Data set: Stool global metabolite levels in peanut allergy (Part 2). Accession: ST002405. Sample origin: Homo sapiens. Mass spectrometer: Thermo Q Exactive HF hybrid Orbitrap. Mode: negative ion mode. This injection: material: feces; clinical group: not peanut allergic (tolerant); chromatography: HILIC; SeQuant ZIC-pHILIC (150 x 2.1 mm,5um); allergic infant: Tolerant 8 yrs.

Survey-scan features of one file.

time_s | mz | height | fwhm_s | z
216 | 254.103 | 1.5e5 | 28 | -
216 | 115.054 | 1.1e5 | 6 | -
216 | 391.208 | 9.7e4 | 15 | -
216 | 243.160 | 9.4e4 | 19 | -
216 | 350.172 | 9.4e4 | 8 | -
216 | 232.595 | 6.3e4 | 8 | -
216 | 217.108 | 6.1e4 | 19 | -
216 | 468.246 | 5.6e4 | 10 | -
218 | 247.112 | 1.9e5 | 48 | -
218 | 169.770 | 1.4e5 | 9 | -
218 | 169.098 | 6.7e4 | 5 | -
218 | 164.035 | 6.5e4 | 17 | -
218 | 213.963 | 5.5e4 | 5 | -
218 | 353.135 | 4.9e4 | 7 | -
218 | 442.266 | 4.9e4 | 9 | -
218 | 182.082 | 4.4e4 | 16 | -
218 | 167.034 | 3.9e4 | 11 | -
220 | 212.042 | 1.5e5 | 17 | 2
220 | 206.997 | 1.5e5 | 15 | -
220 | 193.050 | 1.4e5 | 23 | -
220 | 184.098 | 1.1e5 | 15 | -
220 | 389.193 | 6.4e4 | 8 | -
220 | 216.124 | 6.3e4 | 14 | -
220 | 191.034 | 5.8e4 | 19 | -
220 | 233.603 | 5.7e4 | 36 | -
221 | 137.060 | 5.0e4 | 8 | -
221 | 173.032 | 4.4e4 | 9 | -
221 | 199.108 | 4.0e4 | 13 | -
223 | 150.097 | 2.4e5 | 13 | -
223 | 101.041 | 2.0e5 | 7 | -
223 | 144.044 | 1.6e5 | 8 | -
223 | 137.024 | 8.1e4 | 10 | -
223 | 231.051 | 5.2e4 | 8 | -
223 | 467.338 | 4.6e4 | 23 | -
224 | 144.975 | 1.6e5 | 11 | -
224 | 172.110 | 1.2e5 | 21 | -
224 | 144.045 | 1.1e5 | 13 | -
224 | 197.968 | 1.1e5 | 19 | -
224 | 87.044 | 8.8e4 | 60 | -
224 | 302.151 | 6.1e4 | 20 | -
224 | 387.225 | 4.7e4 | 13 | -
224 | 123.901 | 4.6e4 | 18 | -
224 | 114.055 | 4.6e4 | 11 | -
224 | 202.029 | 4.5e4 | 13 | -
224 | 98.024 | 4.3e4 | 18 | -
224 | 90.970 | 4.2e4 | 9 | -
226 | 130.087 | 2.1e5 | 43 | -
226 | 132.045 | 1.0e5 | 10 | -
226 | 165.055 | 1.0e5 | 33 | -
226 | 187.060 | 9.6e4 | 26 | -
226 | 136.068 | 8.6e4 | 16 | -
226 | 138.019 | 6.3e4 | 11 | -
226 | 158.081 | 5.3e4 | 6 | -
226 | 242.049 | 5.1e4 | 15 | -
226 | 208.065 | 4.4e4 | 12 | -
226 | 468.214 | 4.1e4 | 15 | -
226 | 320.162 | 4.0e4 | 16 | -
226 | 193.087 | 3.9e4 | 11 | -
227 | 179.034 | 9.9e4 | 21 | -
227 | 132.044 | 6.6e4 | 16 | -
227 | 237.059 | 4.5e4 | 12 | -
227 | 394.198 | 4.5e4 | 36 | -
227 | 243.015 | 4.2e4 | 15 | -
229 | 227.035 | 6.4e4 | 12 | -
230 | 137.060 | 9.0e4 | 11 | -
230 | 209.068 | 5.5e4 | 21 | -
230 | 91.039 | 5.2e4 | 13 | -
230 | 185.045 | 4.6e4 | 8 | -
230 | 92.024 | 4.4e4 | 10 | -
230 | 380.081 | 4.4e4 | 14 | -
231 | 171.113 | 1.2e5 | 27 | -
231 | 299.150 | 8.8e4 | 31 | -
231 | 174.055 | 7.4e4 | 10 | -
231 | 96.969 | 7.0e4 | 18 | -
231 | 123.044 | 5.9e4 | 9 | -
231 | 233.093 | 5.5e4 | 17 | -
231 | 115.039 | 4.9e4 | 24 | -
231 | 297.243 | 4.4e4 | 25 | -
231 | 453.322 | 4.3e4 | 17 | -
231 | 135.010 | 4.0e4 | 9 | -
231 | 107.882 | 3.9e4 | 9 | -
232 | 116.071 | 8.4e4 | 19 | -
232 | 154.086 | 6.1e4 | 6 | -
232 | 93.000 | 5.7e4 | 14 | -
232 | 205.050 | 4.9e4 | 8 | -
234 | 131.070 | 2.6e5 | 25 | -
234 | 130.087 | 1.5e5 | 5 | -
234 | 149.000 | 6.5e4 | 5 | -
234 | 143.071 | 5.5e4 | 13 | -
234 | 234.077 | 4.0e4 | 10 | -
235 | 84.008 | 2.5e5 | 13 | -
235 | 227.191 | 4.6e4 | 11 | -
235 | 86.367 | 4.1e4 | 8 | -
236 | 88.039 | 7.6e4 | 18 | -
236 | 93.018 | 4.7e4 | 17 | -
238 | 106.040 | 1.8e5 | 6 | -
238 | 269.067 | 1.4e5 | 28 | -
238 | 138.019 | 7.9e4 | 17 | -
238 | 128.079 | 7.1e4 | 19 | -
238 | 109.040 | 5.0e4 | 9 | -
238 | 324.157 | 4.2e4 | 9 | -
239 | 116.071 | 1.2e5 | 8 | -
239 | 208.061 | 8.2e4 | 21 | -
239 | 96.969 | 7.5e4 | 13 | -
239 | 194.082 | 4.8e4 | 8 | -
239 | 75.008 | 4.2e4 | 10 | -
240 | 321.145 | 1.8e5 | 80 | -
240 | 154.087 | 1.3e5 | 28 | -
240 | 262.072 | 8.6e4 | 25 | -
240 | 192.066 | 6.8e4 | 21 | -
240 | 243.160 | 6.0e4 | 15 | -
240 | 217.108 | 5.0e4 | 13 | -
240 | 347.136 | 4.9e4 | 6 | -
241 | 130.087 | 1.6e5 | 26 | -
241 | 238.072 | 9.5e4 | 15 | -
241 | 80.011 | 8.1e4 | 12 | -
241 | 173.045 | 7.7e4 | 21 | -
241 | 129.061 | 5.9e4 | 5 | -
241 | 92.021 | 5.8e4 | 15 | -
241 | 91.005 | 4.8e4 | 31 | -
243 | 131.071 | 2.7e5 | 24 | -
243 | 144.975 | 2.0e5 | 18 | -
243 | 115.039 | 8.5e4 | 9 | -
243 | 201.076 | 8.2e4 | 19 | -
243 | 98.024 | 7.6e4 | 9 | -
243 | 165.055 | 7.4e4 | 19 | -
243 | 250.072 | 7.0e4 | 19 | -
243 | 339.065 | 6.6e4 | 10 | -
243 | 387.225 | 5.7e4 | 9 | -
243 | 274.039 | 5.4e4 | 17 | -
243 | 161.081 | 5.0e4 | 9 | -
243 | 317.191 | 4.5e4 | 26 | -
244 | 307.072 | 1.1e5 | 38 | -
244 | 284.268 | 8.3e4 | 10 | -
244 | 275.028 | 6.0e4 | 13 | -
245 | 106.040 | 1.8e5 | 8 | -
245 | 189.076 | 9.4e4 | 16 | -
245 | 132.048 | 8.7e4 | 5 | -
245 | 294.154 | 8.0e4 | 5 | -
245 | 74.990 | 7.7e4 | 14 | -
245 | 207.085 | 7.3e4 | 10 | -
245 | 166.957 | 6.3e4 | 11 | -
245 | 90.027 | 5.4e4 | 8 | -
247 | 157.123 | 1.4e5 | 34 | -
247 | 243.616 | 7.0e4 | 8 | -
247 | 186.022 | 6.8e4 | 24 | -
247 | 319.082 | 6.7e4 | 8 | -
247 | 107.885 | 4.6e4 | 19 | -
247 | 121.791 | 4.1e4 | 23 | -
248 | 100.819 | 2.5e5 | 6 | -
248 | 166.054 | 2.5e5 | 52 | -
248 | 91.039 | 1.1e5 | 31 | -
248 | 237.124 | 9.7e4 | 11 | -
248 | 133.032 | 7.3e4 | 10 | -
248 | 316.118 | 6.2e4 | 8 | -
248 | 199.108 | 5.9e4 | 12 | -
248 | 246.008 | 5.6e4 | 22 | -
248 | 339.087 | 5.1e4 | 8 | -
249 | 92.057 | 2.3e5 | 10 | -
249 | 144.975 | 2.0e5 | 17 | -
249 | 115.039 | 1.2e5 | 8 | -
249 | 98.024 | 9.0e4 | 19 | -
249 | 228.204 | 6.6e4 | 10 | -
249 | 282.182 | 6.2e4 | 7 | -
249 | 239.056 | 5.7e4 | 9 | -
249 | 77.757 | 4.4e4 | 29 | -
250 | 316.187 | 2.9e5 | 67 | -
250 | 88.039 | 1.0e5 | 20 | -
250 | 347.150 | 7.5e4 | 10 | -
252 | 223.061 | 9.0e4 | 14 | -
252 | 109.040 | 6.5e4 | 9 | -
252 | 171.066 | 6.3e4 | 23 | -
252 | 96.228 | 4.6e4 | 19 | -
252 | 159.066 | 4.0e4 | 13 | -
253 | 109.029 | 2.8e5 | 7 | -
253 | 166.098 | 2.2e5 | 15 | -
253 | 132.048 | 1.5e5 | 8 | -
253 | 241.072 | 6.2e4 | 15 | -
253 | 295.082 | 5.4e4 | 14 | -
253 | 107.879 | 4.4e4 | 15 | -
254 | 111.019 | 1.2e5 | 31 | -
254 | 199.061 | 1.2e5 | 30 | -
254 | 116.050 | 9.0e4 | 10 | -
254 | 203.128 | 7.5e4 | 10 | -
254 | 387.224 | 6.9e4 | 5 | -
254 | 96.969 | 6.6e4 | 14 | -
254 | 129.055 | 6.4e4 | 11 | -
254 | 100.039 | 6.1e4 | 6 | -
254 | 389.193 | 5.8e4 | 10 | -
255 | 224.013 | 1.7e5 | 24 | -
255 | 157.123 | 1.6e5 | 24 | -
255 | 87.044 | 1.5e5 | 21 | -
255 | 235.108 | 1.2e5 | 47 | -
255 | 235.170 | 7.2e4 | 6 | -
255 | 103.998 | 7.1e4 | 29 | -
255 | 364.188 | 6.9e4 | 14 | -
255 | 287.180 | 6.3e4 | 7 | -
255 | 77.768 | 4.7e4 | 18 | -
257 | 84.008 | 2.8e5 | 6 | -
257 | 158.924 | 1.8e5 | 10 | -
257 | 216.143 | 9.1e4 | 24 | -
257 | 256.130 | 7.2e4 | 20 | -
257 | 128.083 | 6.5e4 | 7 | -
257 | 94.029 | 4.3e4 | 24 | -
258 | 285.055 | 2.0e5 | 43 | -
258 | 101.023 | 1.8e5 | 13 | -
258 | 427.107 | 1.8e5 | 26 | -
258 | 101.097 | 1.7e5 | 5 | -
258 | 236.025 | 1.7e5 | 28 | -
258 | 159.102 | 8.0e4 | 16 | -
258 | 101.020 | 7.0e4 | 22 | -
258 | 122.967 | 5.8e4 | 22 | -
258 | 107.881 | 4.9e4 | 20 | -
258 | 77.943 | 4.5e4 | 18 | -
258 | 121.787 | 4.0e4 | 17 | -
259 | 251.012 | 1.3e5 | 16 | -
259 | 201.113 | 1.1e5 | 67 | -
259 | 225.040 | 7.8e4 | 7 | -
259 | 166.957 | 7.2e4 | 12 | -
259 | 299.150 | 6.6e4 | 11 | -
259 | 167.070 | 6.5e4 | 13 | -
259 | 159.085 | 6.4e4 | 5 | -
259 | 101.082 | 4.7e4 | 18 | -
261 | 166.098 | 2.5e5 | 15 | -
261 | 144.975 | 2.3e5 | 49 | -
261 | 100.819 | 2.3e5 | 14 | -
261 | 91.070 | 7.7e4 | 7 | -
261 | 101.282 | 6.7e4 | 8 | -
261 | 159.066 | 4.9e4 | 8 | -
262 | 214.001 | 2.1e5 | 53 | -
262 | 135.072 | 1.0e5 | 31 | -
262 | 351.218 | 7.5e4 | 13 | -
262 | 100.838 | 7.0e4 | 17 | -
262 | 247.118 | 6.0e4 | 29 | -
263 | 101.301 | 2.3e5 | 15 | -
263 | 135.016 | 9.1e4 | 9 | -
263 | 271.082 | 5.2e4 | 8 | -
263 | 92.024 | 4.5e4 | 14 | -
263 | 154.998 | 4.4e4 | 15 | -
264 | 115.076 | 1.6e5 | 13 | -
264 | 101.023 | 1.6e5 | 15 | -
264 | 315.124 | 1.5e5 | 51 | -
264 | 194.045 | 1.2e5 | 32 | -
264 | 132.048 | 1.0e5 | 18 | -
264 | 242.107 | 8.7e4 | 14 | -
264 | 114.055 | 7.9e4 | 24 | -
264 | 225.076 | 7.0e4 | 11 | -
264 | 391.097 | 6.3e4 | 29 | -
266 | 102.082 | 1.5e5 | 30 | -
266 | 130.087 | 1.4e5 | 17 | -
266 | 162.902 | 1.1e5 | 9 | -
266 | 91.039 | 1.0e5 | 25 | -
266 | 224.541 | 9.9e4 | 15 | -
266 | 114.935 | 9.4e4 | 14 | -
266 | 189.030 | 8.8e4 | 23 | -
266 | 114.055 | 8.5e4 | 11 | -
266 | 91.070 | 8.5e4 | 26 | -
266 | 150.001 | 8.2e4 | 12 | -
266 | 122.032 | 7.0e4 | 24 | -
266 | 172.110 | 6.9e4 | 11 | -
266 | 231.549 | 6.7e4 | 15 | -
266 | 167.034 | 6.4e4 | 7 | -
266 | 214.503 | 6.2e4 | 10 | -
266 | 287.181 | 6.1e4 | 9 | -
266 | 144.045 | 6.0e4 | 23 | -
266 | 215.092 | 5.5e4 | 53 | -
266 | 171.040 | 5.4e4 | 8 | -
266 | 228.088 | 5.3e4 | 23 | -
266 | 99.044 | 5.1e4 | 36 | -
267 | 103.066 | 1.3e5 | 9 | -
267 | 148.040 | 1.2e5 | 10 | -
267 | 227.103 | 1.0e5 | 56 | -
267 | 164.899 | 9.3e4 | 8 | -
267 | 215.055 | 8.1e4 | 5 | -
267 | 201.040 | 7.8e4 | 15 | -
267 | 241.119 | 7.4e4 | 34 | -
267 | 160.040 | 6.3e4 | 15 | -
267 | 129.091 | 5.7e4 | 11 | -
268 | 299.070 | 1.2e5 | 42 | -
268 | 213.049 | 7.8e4 | 12 | -
268 | 396.075 | 7.4e4 | 9 | -
268 | 287.077 | 7.1e4 | 27 | -
268 | 229.119 | 6.6e4 | 7 | -
268 | 213.076 | 5.9e4 | 15 | -
268 | 74.990 | 5.7e4 | 27 | -
268 | 175.097 | 5.4e4 | 9 | -
268 | 253.072 | 4.5e4 | 20 | -
269 | 106.040 | 2.7e5 | 9 | -
269 | 343.198 | 2.0e5 | 64 | -
269 | 227.056 | 8.8e4 | 19 | -
269 | 318.149 | 7.5e4 | 9 | -
269 | 300.353 | 7.2e4 | 16 | -
269 | 244.082 | 5.9e4 | 16 | -
269 | 83.024 | 5.1e4 | 9 | -
269 | 77.944 | 4.3e4 | 18 | -
271 | 131.071 | 1.1e5 | 13 | -
271 | 162.902 | 8.8e4 | 9 | -
271 | 129.055 | 7.4e4 | 6 | -
271 | 160.039 | 5.7e4 | 17 | -
271 | 196.010 | 4.4e4 | 11 | -
271 | 245.103 | 4.3e4 | 9 | -
272 | 75.008 | 7.6e4 | 23 | -
272 | 113.024 | 5.9e4 | 24 | -
272 | 171.102 | 5.3e4 | 9 | -
272 | 214.072 | 4.5e4 | 11 | -
273 | 115.076 | 1.4e5 | 11 | -
273 | 176.038 | 1.3e5 | 10 | -
273 | 148.040 | 1.1e5 | 9 | -
273 | 111.019 | 1.0e5 | 31 | -
273 | 127.076 | 8.1e4 | 8 | -
273 | 196.061 | 8.1e4 | 16 | -
273 | 166.098 | 8.0e4 | 7 | -
273 | 210.077 | 7.7e4 | 24 | -
273 | 169.061 | 6.1e4 | 19 | -
273 | 91.070 | 6.1e4 | 9 | -
273 | 217.017 | 5.7e4 | 6 | -
273 | 171.029 | 5.4e4 | 9 | -
273 | 93.000 | 5.0e4 | 9 | -
273 | 202.108 | 4.9e4 | 9 | -
273 | 199.080 | 4.8e4 | 26 | -
273 | 399.225 | 4.6e4 | 17 | -
273 | 141.019 | 4.4e4 | 22 | -
273 | 123.056 | 4.4e4 | 6 | -
273 | 123.901 | 4.3e4 | 7 | -
273 | 126.055 | 4.0e4 | 15 | -
273 | 222.091 | 3.9e4 | 9 | -
274 | 286.177 | 2.6e5 | 64 | -
274 | 138.019 | 1.3e5 | 28 | -
274 | 116.934 | 7.1e4 | 9 | -
274 | 238.120 | 6.9e4 | 5 | -
274 | 416.820 | 5.8e4 | 11 | -
276 | 427.070 | 1.2e5 | 20 | 1
276 | 137.024 | 1.2e5 | 11 | -
276 | 304.078 | 9.9e4 | 20 | -
276 | 189.040 | 9.7e4 | 10 | -
276 | 213.031 | 7.3e4 | 24 | -
276 | 228.051 | 6.8e4 | 27 | -
276 | 105.935 | 6.0e4 | 6 | -
276 | 240.583 | 5.0e4 | 26 | -
276 | 259.130 | 4.3e4 | 43 | -
276 | 159.102 | 4.2e4 | 29 | -
276 | 347.136 | 4.2e4 | 32 | -
276 | 126.038 | 4.1e4 | 8 | -
277 | 114.935 | 1.8e5 | 7 | -
277 | 204.981 | 1.3e5 | 14 | -
277 | 228.033 | 9.6e4 | 25 | -
277 | 381.228 | 9.3e4 | 28 | -
277 | 123.901 | 9.0e4 | 6 | -
277 | 179.071 | 7.9e4 | 39 | -
277 | 166.050 | 6.4e4 | 11 | -
277 | 149.027 | 6.3e4 | 28 | -
277 | 180.066 | 6.1e4 | 14 | -
277 | 288.088 | 5.7e4 | 14 | -
277 | 212.056 | 5.0e4 | 4 | -
277 | 149.046 | 4.9e4 | 7 | -
277 | 150.001 | 4.1e4 | 13 | -
277 | 156.996 | 4.0e4 | 16 | -
277 | 344.202 | 4.0e4 | 10 | -
278 | 173.045 | 1.3e5 | 42 | -
278 | 101.050 | 6.7e4 | 11 | -
278 | 151.039 | 4.9e4 | 10 | -
278 | 153.055 | 4.4e4 | 25 | -
278 | 98.024 | 4.2e4 | 11 | -
278 | 201.076 | 4.0e4 | 19 | -
278 | 169.050 | 3.9e4 | 8 | -
281 | 285.073 | 6.3e4 | 27 | -
281 | 131.071 | 4.5e4 | 8 | -
281 | 128.034 | 4.4e4 | 10 | -
282 | 232.028 | 1.3e5 | 27 | -
282 | 227.104 | 9.3e4 | 22 | -
282 | 137.024 | 9.2e4 | 10 | -
282 | 123.901 | 7.4e4 | 15 | -
282 | 189.030 | 7.0e4 | 21 | -
282 | 170.082 | 4.9e4 | 38 | -
282 | 93.018 | 4.6e4 | 17 | -
282 | 113.024 | 4.6e4 | 34 | -
282 | 126.055 | 4.0e4 | 10 | -
282 | 123.056 | 4.0e4 | 22 | -
283 | 115.076 | 1.2e5 | 14 | -
283 | 127.076 | 7.5e4 | 9 | -
283 | 138.019 | 7.4e4 | 8 | -
283 | 174.022 | 6.9e4 | 8 | -
283 | 129.055 | 5.9e4 | 5 | -
284 | 157.123 | 1.4e5 | 35 | -
284 | 73.028 | 1.4e5 | 39 | -
284 | 174.023 | 9.1e4 | 30 | -
284 | 167.034 | 5.9e4 | 25 | -
284 | 150.097 | 5.8e4 | 36 | -
284 | 154.087 | 5.3e4 | 18 | -
284 | 186.076 | 4.9e4 | 25 | -
284 | 151.040 | 4.1e4 | 20 | -
284 | 96.977 | 3.9e4 | 13 | -
286 | 198.040 | 2.4e5 | 24 | -
286 | 262.070 | 4.0e4 | 17 | -
286 | 233.030 | 4.0e4 | 23 | -
287 | 100.819 | 6.0e4 | 9 | -
287 | 98.024 | 5.8e4 | 17 | -
287 | 159.085 | 5.8e4 | 28 | -
287 | 236.092 | 5.7e4 | 35 | -
287 | 161.045 | 4.8e4 | 24 | -
